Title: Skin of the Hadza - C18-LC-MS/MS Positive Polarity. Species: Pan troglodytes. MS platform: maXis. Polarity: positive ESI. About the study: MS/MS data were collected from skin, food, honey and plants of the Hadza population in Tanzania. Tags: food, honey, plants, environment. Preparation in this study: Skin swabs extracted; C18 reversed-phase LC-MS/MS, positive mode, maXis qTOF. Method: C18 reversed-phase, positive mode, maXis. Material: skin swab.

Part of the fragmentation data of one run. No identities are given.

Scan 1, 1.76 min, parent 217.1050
strong (>30%): 101.061 113.960 152.973 155.142 158.083 161.966 165.989 175.960 176.013 177.011 193.946 206.949 217.104
medium (5-30%): 159.999 174.988 194.947 201.096 211.944 212.984

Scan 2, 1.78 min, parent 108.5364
strong (>30%): 90.946 96.007 97.025 98.010 100.022

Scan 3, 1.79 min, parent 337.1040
strong (>30%): 337.105
medium (5-30%): 133.081 171.133 216.917 239.046 239.237 240.956 246.927 249.936 257.916 259.839 270.074 286.089 288.087 290.976 291.991 295.193 296.897 298.945 306.873 309.060 309.917 321.226

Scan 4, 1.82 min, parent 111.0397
strong (>30%): 79.016 87.004 89.017 97.028 99.012 100.032
medium (5-30%): 78.002 83.884 86.019 88.024 90.015 92.078 96.009 96.134 97.967 98.016 99.903 99.990 106.027 109.035 111.039
weak (<5%): 98.132

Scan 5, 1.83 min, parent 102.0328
strong (>30%): 79.017 88.023 97.028
medium (5-30%): 80.032 84.960 89.931 91.028 96.954 97.061
weak (<5%): 100.020

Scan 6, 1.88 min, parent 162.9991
strong (>30%): 139.981 149.979
medium (5-30%): 80.944 110.036 116.965 121.100 121.972 138.032 141.980 143.996 147.071
weak (<5%): 140.828

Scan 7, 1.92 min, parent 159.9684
strong (>30%): 97.968 113.967 116.970 137.988 141.957 142.018 143.996 144.995 151.015 159.971
medium (5-30%): 112.956 128.991 130.968 131.034
weak (<5%): 109.911

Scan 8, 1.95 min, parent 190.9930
strong (>30%): 167.977
medium (5-30%): 81.069 87.047 100.040 104.980 105.976 108.946 114.949 119.047 120.975 121.977 125.990 126.952 127.962 130.085 139.983 140.984 148.974 149.967 151.940 154.974 162.995 166.981 167.951 168.977 180.120 185.975 190.995

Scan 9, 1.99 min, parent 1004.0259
strong (>30%): 943.988
medium (5-30%): 306.031 353.027 430.775 510.955 529.227 532.557 547.252 552.193 669.801 683.755 732.770 742.311 768.666 769.648 793.721 796.053 871.680 895.323 910.000 922.013 927.306 943.914 944.083 944.299 944.990 945.991 949.757

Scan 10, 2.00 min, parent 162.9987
strong (>30%): 139.983 143.999
medium (5-30%): 80.942 81.943 99.040 102.059 121.974 121.979 122.018 127.986 137.983 138.982 140.986 144.995 149.983 151.064 163.000

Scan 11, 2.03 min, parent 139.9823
strong (>30%): 98.958 116.967 121.968 139.982
medium (5-30%): 80.947 117.968 117.983 122.971 128.054 131.971 137.991

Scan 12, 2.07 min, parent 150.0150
strong (>30%): 84.956 88.010 89.062 110.005 117.032 126.996 128.018 131.976 132.002 150.014
medium (5-30%): 105.978 117.998 139.947
weak (<5%): 111.054 118.020

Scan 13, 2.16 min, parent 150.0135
strong (>30%): 84.960 128.020 132.002 138.987 150.011
weak (<5%): 80.070 81.107

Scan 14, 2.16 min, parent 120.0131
strong (>30%): 84.961 91.056 96.007 96.991 97.023 106.031 113.964 118.024 120.012
medium (5-30%): 79.022 103.017

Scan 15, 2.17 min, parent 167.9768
strong (>30%): 143.999 167.978
medium (5-30%): 84.962 93.899 102.968 115.966 116.968 120.977 125.063 125.987 126.954 128.944 130.968 139.048 139.979 142.964 143.974 144.017 144.958 145.968 146.043 149.974 150.029 150.966 151.096 154.052 155.990 162.004

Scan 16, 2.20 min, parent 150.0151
strong (>30%): 89.931 132.001 144.961 150.018
medium (5-30%): 122.021 131.973

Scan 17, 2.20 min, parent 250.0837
strong (>30%): 115.955 191.025 191.974 201.065 204.082 205.071 209.031 209.952 210.955 232.075 233.076 250.082
medium (5-30%): 177.072 204.935
weak (<5%): 125.139 151.010 166.114 246.072

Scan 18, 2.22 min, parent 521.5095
strong (>30%): 234.902 302.791 321.932 323.228 327.895 329.860 339.945 342.863 343.916 371.887 379.041 390.978 400.883 411.889 437.095 498.491 498.986 504.338 507.498
medium (5-30%): 345.089 420.846 432.658 500.119 500.221 505.746 509.571 517.333
weak (<5%): 303.244

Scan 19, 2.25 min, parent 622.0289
strong (>30%): 290.925 398.777 622.029
medium (5-30%): 137.137 168.958 227.952 250.913 252.978 288.742 299.090 306.824 336.957 349.785 351.982 368.834 393.969 394.986 442.477 477.974 517.940 531.190 533.314 540.026 543.287 559.270 577.461 583.300 590.457

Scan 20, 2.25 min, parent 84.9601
strong (>30%): 84.061 84.961

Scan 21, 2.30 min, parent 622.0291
strong (>30%): 540.006 622.033
medium (5-30%): 99.941 214.994 231.914 247.929 287.959 289.957 290.929 311.943 317.134 331.954 395.963 410.804 413.982 427.484 465.752 476.819 477.990 493.852 515.341 531.135 534.329 539.641 562.184 569.538 573.293 597.468

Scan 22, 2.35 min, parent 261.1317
strong (>30%): 224.100 261.131
medium (5-30%): 97.934 119.961 143.996 155.123 162.040 172.092 203.033 204.028 220.974 222.006 232.068 258.076
weak (<5%): 195.951

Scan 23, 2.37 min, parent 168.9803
strong (>30%): 80.944 85.866 88.955 97.969 107.961 110.975 117.966 126.961 128.023 131.976 139.984 144.961 144.974 145.024 148.059 149.966 150.988 151.964 168.979
medium (5-30%): 125.984 144.970

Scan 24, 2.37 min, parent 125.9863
strong (>30%): 84.957 99.080 106.983 120.982 125.986
medium (5-30%): 109.027
weak (<5%): 75.938

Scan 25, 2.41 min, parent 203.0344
strong (>30%): 84.958 98.985 113.964 139.987 143.998 144.988 159.966 160.981 162.008 163.000 163.941 180.020 186.964 189.985 203.038
medium (5-30%): 133.975 157.968 177.064 178.996 179.973
weak (<5%): 169.121 188.115

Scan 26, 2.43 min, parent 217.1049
strong (>30%): 217.102
medium (5-30%): 87.043 97.996 127.930 155.139 158.079 158.924 173.084 177.957 178.116 181.014 189.016 192.024 193.971
weak (<5%): 133.933 176.084

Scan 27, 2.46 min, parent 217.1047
strong (>30%): 217.107
medium (5-30%): 113.962 131.000 133.078 144.987 158.081 171.159 171.995 172.109 174.945 174.998 175.954 176.078 191.005 193.010 194.939 195.152 199.130 199.998

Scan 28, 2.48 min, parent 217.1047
strong (>30%): 194.943 217.103
medium (5-30%): 79.053 85.066 85.101 105.040 134.936 144.098 157.044 158.080 162.016 172.995 174.935 176.929 182.129 193.000 199.169 203.985

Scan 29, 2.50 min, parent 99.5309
strong (>30%): 79.019 88.001 88.023 97.027

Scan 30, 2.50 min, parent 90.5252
strong (>30%): 79.016 88.022
medium (5-30%): 79.060 81.026 88.126

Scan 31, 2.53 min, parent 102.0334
strong (>30%): 79.019 88.023 97.029
medium (5-30%): 84.960 88.008 89.017 98.028 100.030
weak (<5%): 79.062

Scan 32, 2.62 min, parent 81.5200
strong (>30%): 79.018

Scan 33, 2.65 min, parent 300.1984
strong (>30%): 99.076 102.097 123.090 123.123 142.134 149.103 163.071 178.095 181.095 193.136 195.125 200.921 202.104 212.054 216.135 233.075 243.974 246.921 258.254 263.234 272.146 279.018 282.035 287.905 300.198
medium (5-30%): 253.937 284.172

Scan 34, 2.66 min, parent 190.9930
strong (>30%): 130.087 167.978
medium (5-30%): 87.044 95.119 101.988 105.976 115.968 116.966 121.968 122.848 139.957 139.985 141.956 143.996 144.961 145.067 149.967 154.969 159.039 160.097 162.002 163.003 166.982 167.951 168.976 169.952 169.978 190.993

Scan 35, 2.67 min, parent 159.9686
strong (>30%): 97.970 113.964 116.985 118.963 129.059 135.005 139.052 141.959 148.974 159.966

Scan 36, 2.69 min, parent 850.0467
strong (>30%): 808.001 809.005 850.048
medium (5-30%): 235.979 246.034 267.024 274.977 297.933 297.959 388.987 411.925 411.961 431.951 451.965 470.527 513.956 543.991 544.909 576.414 656.738 675.975 676.495 695.952 696.010 725.913 761.927 782.997 810.019

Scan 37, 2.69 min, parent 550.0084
strong (>30%): 133.968 227.925 229.921 232.926 333.916 411.953 427.701 434.911 435.056 439.771 451.491 456.772 503.129 509.795 512.312 519.002 522.142 526.990 527.485 529.496 536.495
medium (5-30%): 141.968 223.891 320.880 321.931 342.921 401.947 406.451

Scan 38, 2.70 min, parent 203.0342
strong (>30%): 121.972 130.084 139.982 143.998 148.019 158.085 158.967 160.971 162.999 178.980 180.014 180.966 181.041 184.968 197.004
medium (5-30%): 144.990 161.999
weak (<5%): 115.974 189.106

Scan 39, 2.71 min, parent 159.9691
strong (>30%): 97.972 102.109 113.965 115.998 119.973 131.973 137.989 142.976

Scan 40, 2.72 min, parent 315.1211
strong (>30%): 105.034 130.087 149.058 160.009 166.091 172.099 177.027 211.001 220.182 252.895 254.098 279.207 291.115 305.929 310.870
medium (5-30%): 197.043 229.013 246.936 247.959 271.084 276.040 281.244 310.092 313.152

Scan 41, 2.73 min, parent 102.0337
strong (>30%): 79.018 88.023 100.035
medium (5-30%): 84.962 91.026 91.113 97.034

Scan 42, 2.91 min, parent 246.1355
strong (>30%): 101.055 130.082 137.135 172.097 174.986 176.932 177.003 186.115 186.912 187.005 204.884 204.926 221.985 222.994 230.958 236.946
medium (5-30%): 124.087 136.012 187.116

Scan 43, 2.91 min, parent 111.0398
strong (>30%): 78.000 87.008 88.023 89.002 90.012 96.007 97.029 99.012 108.016

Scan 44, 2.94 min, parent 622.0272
strong (>30%): 502.461 580.054 622.034
medium (5-30%): 133.065 222.009 251.930 269.941 273.020 290.997 292.920 329.947 332.948 350.999 373.969 376.796 414.962 418.761 428.818 430.128 441.108 447.898 475.993 479.193 501.740 539.781 542.135 571.144 599.001

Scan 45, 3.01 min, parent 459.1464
strong (>30%): 241.067
medium (5-30%): 102.085 160.069 163.023 212.083 212.103 222.928 295.046 300.184 300.994 306.845 308.002 311.796 320.912 321.065 337.041 359.964 366.908 369.922 380.773 381.138 381.848 397.190 399.078 423.056 430.205 441.950 450.830

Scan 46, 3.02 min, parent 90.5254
strong (>30%): 79.018
medium (5-30%): 87.003 88.025 88.106

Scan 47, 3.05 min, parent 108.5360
strong (>30%): 77.002 88.025 96.009 97.029 106.032

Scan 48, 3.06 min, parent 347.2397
strong (>30%): 185.115
medium (5-30%): 97.990 129.050 131.036 132.096 133.088 159.058 172.094 175.061 186.116 201.149 202.115 203.182 208.950 215.023 215.055 241.073 275.049 286.055 287.877 293.950 303.115 307.116 309.101 321.057 330.849 343.959 344.236

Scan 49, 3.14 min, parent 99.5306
strong (>30%): 78.000 79.020 87.001 88.021 96.010 97.029

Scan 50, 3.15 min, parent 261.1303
strong (>30%): 237.024 261.131
medium (5-30%): 114.070 117.062 125.981 127.036 142.921 143.085 143.993 144.992 160.998 163.021 174.985 180.942 198.006 203.040 215.950 216.044 218.952 220.963 220.999 222.032 238.925 240.033 242.157 243.080 250.910 259.037

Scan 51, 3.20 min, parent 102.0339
strong (>30%): 79.018 84.958 88.024 91.026 97.029 100.034
medium (5-30%): 76.009 83.063 90.946 91.092 92.074 97.130
